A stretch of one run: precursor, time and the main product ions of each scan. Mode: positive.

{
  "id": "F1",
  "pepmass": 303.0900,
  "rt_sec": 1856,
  "peaks": [[136.075, 36], [138.018, 16], [215.069, 100], [222.054, 21], [240.065, 33], [257.091, 68], [258.075, 87], [261.075, 66], [268.059, 19], [286.070, 39]]
}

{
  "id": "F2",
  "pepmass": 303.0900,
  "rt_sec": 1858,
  "peaks": [[136.075, 36], [138.018, 19], [215.069, 100], [222.054, 25], [240.064, 38], [257.091, 60], [258.075, 91], [261.075, 58], [268.059, 21], [286.070, 44]]
}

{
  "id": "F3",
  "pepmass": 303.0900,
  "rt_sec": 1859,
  "peaks": [[136.076, 30], [138.018, 19], [215.069, 83], [222.054, 18], [240.065, 30], [257.091, 44], [258.075, 100], [261.075, 49], [268.060, 21], [286.070, 36]]
}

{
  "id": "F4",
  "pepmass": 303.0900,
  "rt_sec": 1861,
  "peaks": [[136.075, 21], [138.018, 19], [215.069, 72], [222.054, 19], [240.064, 30], [257.091, 31], [258.075, 100], [261.075, 42], [268.059, 18], [286.070, 37]]
}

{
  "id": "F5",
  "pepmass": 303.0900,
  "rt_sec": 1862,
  "peaks": [[136.075, 17], [138.018, 17], [215.069, 84], [222.055, 21], [240.064, 38], [257.091, 27], [258.075, 100], [261.075, 45], [268.059, 19], [286.070, 37]]
}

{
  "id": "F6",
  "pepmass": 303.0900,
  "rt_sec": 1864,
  "peaks": [[136.075, 14], [138.018, 22], [215.069, 98], [222.054, 23], [240.065, 39], [257.092, 24], [258.075, 100], [261.075, 60], [268.060, 18], [286.070, 47]]
}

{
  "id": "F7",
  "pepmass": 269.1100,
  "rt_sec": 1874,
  "peaks": [[71.050, 5], [138.018, 12], [164.034, 6], [206.081, 69], [224.091, 100], [251.102, 5], [252.086, 78]]
}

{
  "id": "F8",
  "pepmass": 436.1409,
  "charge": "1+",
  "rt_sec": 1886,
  "peaks": [[86.097, 4], [128.107, 9], [136.075, 100], [217.048, 11], [301.068, 11], [339.085, 48], [436.138, 5]]
}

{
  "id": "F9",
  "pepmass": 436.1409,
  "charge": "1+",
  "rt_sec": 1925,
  "peaks": [[136.075, 100], [217.049, 9], [301.071, 13], [339.085, 54]]
}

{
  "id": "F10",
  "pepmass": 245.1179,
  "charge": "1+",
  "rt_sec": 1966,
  "peaks": [[171.080, 17], [185.059, 100], [185.096, 9], [199.112, 19], [203.106, 13], [209.096, 9], [217.086, 15], [217.121, 12], [227.106, 37], [245.115, 69]]
}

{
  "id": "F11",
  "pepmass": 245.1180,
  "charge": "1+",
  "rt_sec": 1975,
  "peaks": [[120.081, 9], [171.080, 12], [185.059, 100], [185.096, 8], [199.112, 7], [203.107, 10], [209.096, 8], [217.086, 13], [227.106, 28], [245.115, 50]]
}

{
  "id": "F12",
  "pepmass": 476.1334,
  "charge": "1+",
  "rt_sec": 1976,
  "peaks": [[295.057, 7], [379.077, 87], [392.109, 15], [476.131, 100]]
}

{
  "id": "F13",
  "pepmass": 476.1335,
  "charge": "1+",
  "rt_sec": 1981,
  "peaks": [[295.056, 6], [379.077, 100], [392.111, 14], [476.130, 82]]
}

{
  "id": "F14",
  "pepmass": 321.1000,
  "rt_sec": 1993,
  "peaks": [[174.022, 13], [201.054, 17], [215.069, 46], [217.085, 12], [219.064, 100], [243.064, 42], [257.073, 11], [261.075, 38], [275.083, 14]]
}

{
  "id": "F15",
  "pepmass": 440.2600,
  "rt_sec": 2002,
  "peaks": [[107.122, 17], [130.065, 38], [187.977, 17], [332.184, 28], [363.207, 23], [398.138, 35], [404.165, 20], [408.225, 63], [422.178, 100], [422.239, 25]]
}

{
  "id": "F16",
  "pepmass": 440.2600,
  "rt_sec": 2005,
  "peaks": [[130.065, 68], [206.154, 48], [292.187, 22], [390.219, 19], [394.181, 22], [398.142, 48], [404.167, 46], [408.226, 93], [422.177, 100], [422.238, 20]]
}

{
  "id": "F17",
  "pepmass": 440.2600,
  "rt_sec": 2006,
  "peaks": [[130.065, 73], [206.154, 43], [332.185, 16], [363.206, 25], [394.185, 15], [398.142, 39], [404.169, 24], [408.227, 85], [422.178, 100], [422.239, 20]]
}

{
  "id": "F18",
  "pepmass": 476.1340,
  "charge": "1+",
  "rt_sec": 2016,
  "peaks": [[66.028, 4], [208.190, 4], [255.027, 9], [265.985, 4], [268.196, 5], [352.079, 29], [379.078, 73], [389.018, 9], [473.338, 5], [476.131, 100]]
}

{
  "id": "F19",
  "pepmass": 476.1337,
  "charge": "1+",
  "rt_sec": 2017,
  "peaks": [[87.088, 3], [92.865, 4], [215.259, 3], [255.026, 15], [352.079, 29], [371.007, 6], [379.077, 72], [470.744, 4], [476.130, 100]]
}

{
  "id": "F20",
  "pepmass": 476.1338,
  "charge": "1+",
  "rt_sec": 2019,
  "peaks": [[62.072, 4], [212.115, 5], [212.952, 4], [215.081, 4], [226.934, 4], [255.026, 9], [352.078, 21], [379.077, 70], [473.248, 5], [476.130, 100]]
}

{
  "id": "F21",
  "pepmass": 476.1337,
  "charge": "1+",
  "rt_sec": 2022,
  "peaks": [[124.118, 5], [255.026, 19], [352.077, 36], [379.077, 80], [476.131, 100]]
}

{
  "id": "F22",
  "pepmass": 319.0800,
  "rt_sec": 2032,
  "peaks": [[86.061, 79], [151.039, 8], [216.047, 100], [234.057, 39], [259.060, 28], [283.097, 7], [301.102, 6]]
}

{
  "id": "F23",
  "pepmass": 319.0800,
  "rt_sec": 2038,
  "peaks": [[86.060, 70], [216.047, 100], [234.057, 49], [259.060, 30], [283.095, 10], [301.072, 7], [301.107, 21]]
}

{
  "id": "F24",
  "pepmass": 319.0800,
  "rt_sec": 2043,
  "peaks": [[86.061, 100], [151.039, 12], [191.070, 8], [216.047, 95], [234.057, 45], [259.060, 55]]
}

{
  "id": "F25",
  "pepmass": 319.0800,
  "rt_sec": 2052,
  "peaks": [[61.025, 4], [66.032, 4], [86.061, 84], [104.116, 4], [151.039, 6], [176.909, 4], [216.047, 100], [234.057, 33], [259.060, 32]]
}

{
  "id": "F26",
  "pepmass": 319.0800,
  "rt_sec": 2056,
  "peaks": [[86.060, 76], [151.039, 9], [216.047, 100], [234.058, 31], [259.060, 19]]
}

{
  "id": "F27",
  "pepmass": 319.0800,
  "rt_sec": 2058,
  "peaks": [[86.060, 73], [216.047, 100], [234.057, 39], [259.060, 14]]
}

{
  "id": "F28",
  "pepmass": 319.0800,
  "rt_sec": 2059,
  "peaks": [[86.060, 89], [216.047, 100], [234.057, 41], [259.060, 27]]
}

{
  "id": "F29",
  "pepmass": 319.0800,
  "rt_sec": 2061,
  "peaks": [[86.061, 91], [216.047, 100], [234.058, 43], [259.060, 13]]
}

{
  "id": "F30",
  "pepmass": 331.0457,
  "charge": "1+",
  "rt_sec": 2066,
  "peaks": [[247.023, 50], [265.033, 100], [289.033, 21], [331.046, 5]]
}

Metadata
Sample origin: Streptomyces coelicolor
Instrument: Diones UltiMate 3000
Study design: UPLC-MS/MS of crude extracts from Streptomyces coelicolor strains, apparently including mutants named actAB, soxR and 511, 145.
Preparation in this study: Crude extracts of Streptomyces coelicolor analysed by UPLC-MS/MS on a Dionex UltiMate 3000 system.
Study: Streptomyces data August 2019
